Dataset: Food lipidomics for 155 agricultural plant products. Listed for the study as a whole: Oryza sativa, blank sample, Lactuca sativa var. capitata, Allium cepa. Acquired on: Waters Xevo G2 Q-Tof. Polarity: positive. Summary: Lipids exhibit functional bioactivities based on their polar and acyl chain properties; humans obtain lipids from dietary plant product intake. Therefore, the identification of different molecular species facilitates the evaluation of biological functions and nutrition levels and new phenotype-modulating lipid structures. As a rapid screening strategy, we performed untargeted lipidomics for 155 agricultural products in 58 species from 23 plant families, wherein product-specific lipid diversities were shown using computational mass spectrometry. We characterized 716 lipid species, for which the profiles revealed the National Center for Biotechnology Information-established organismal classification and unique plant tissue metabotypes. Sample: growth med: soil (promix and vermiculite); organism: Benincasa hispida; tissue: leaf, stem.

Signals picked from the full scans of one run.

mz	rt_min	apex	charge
902.056	6.96	8.1e2	-
696.612	6.96	5.9e2	-
573.487	6.96	5.3e2	-
787.589	6.96	5.3e2	-
782.638	6.96	4.1e2	-
711.473	6.96	3.4e2	-
716.520	6.97	7.8e2	-
114.090	6.97	6.8e2	-
888.731	6.97	5.7e2	-
1079.834	6.97	5.2e2	-
1078.841	6.97	3.8e2	-
142.124	6.97	3.7e2	-
758.588	6.98	9.2e2	1
552.431	6.98	8.7e2	-
784.577	6.98	5.8e2	-
207.160	6.98	5.7e2	-
757.557	6.98	5.5e2	-
1442.005	6.98	4.7e2	-
828.649	6.98	8.4e2	-
689.495	6.98	7.0e2	-
155.121	6.98	3.7e2	-
906.542	6.98	3.5e2	-
785.593	6.98	3.4e2	-
885.559	6.98	3.3e2	-
718.686	6.99	1.2e3	-
1060.848	6.99	9.4e2	-
719.688	6.99	9.2e2	-
896.723	6.99	6.9e2	1
786.594	6.99	6.6e2	-
1469.957	6.99	5.4e2	-
690.693	6.99	3.5e2	-
780.550	6.99	1.3e3	-
756.548	6.99	1.2e3	-
847.293	6.99	9.3e2	1
695.592	6.99	8.8e2	-
1464.008	6.99	7.3e2	-
188.962	6.99	6.2e2	-
1010.845	6.99	5.6e2	-
696.626	6.99	5.2e2	-
1414.970	6.99	4.9e2	-
781.543	6.99	4.8e2	-
595.505	6.99	3.7e2	-
1445.962	6.99	3.5e2	-
757.715	6.99	3.5e2	-
895.555	6.99	3.4e2	-
738.697	6.99	3.3e2	-
690.508	7.00	1.0e3	-
846.301	7.00	8.1e2	1
887.735	7.00	7.5e2	-
710.473	7.00	4.8e2	-
877.699	7.00	3.3e2	-
723.691	7.00	3.2e2	-
1465.991	7.01	1.4e3	-
170.129	7.01	1.1e3	-
1441.960	7.01	8.9e2	-
759.574	7.01	7.1e2	-
846.280	7.01	6.9e2	-
742.696	7.01	4.9e2	-
778.538	7.01	4.8e2	-
756.703	7.02	1.2e3	-
876.714	7.02	7.2e2	-
805.526	7.02	3.2e2	-
551.421	7.03	1.1e3	-
894.557	7.03	1.0e3	-
906.709	7.03	6.4e2	1
698.629	7.03	5.5e2	-
1438.994	7.03	4.1e2	-
680.699	7.03	3.6e2	-
782.570	7.04	9.6e2	-
712.489	7.04	9.5e2	1
723.671	7.04	7.8e2	-
149.936	7.04	5.6e2	-
892.517	7.04	3.8e2	-
1424.959	7.04	3.3e2	-
139.126	7.05	4.4e2	-
907.509	7.05	4.2e2	-
575.499	7.05	3.5e2	-
681.683	7.05	3.5e2	-
580.463	7.06	1.2e3	1
896.536	7.06	5.3e2	-
1439.956	7.06	4.2e2	-
695.451	7.06	3.7e2	-
807.664	7.06	3.2e2	-
792.744	7.07	1.8e3	1
722.659	7.07	1.3e3	-
199.171	7.07	5.0e2	-
1415.971	7.07	4.9e2	-
806.674	7.07	4.5e2	-
691.506	7.07	4.2e2	-
808.686	7.07	4.0e2	-
548.541	7.08	1.8e3	-
1441.997	7.08	1.3e3	-
864.710	7.08	1.1e3	-
623.633	7.08	9.6e2	-
553.439	7.08	8.4e2	-
537.441	7.08	8.0e2	-
171.149	7.08	7.7e2	-
1448.005	7.08	7.2e2	-
751.718	7.08	6.7e2	-
624.622	7.08	4.6e2	-
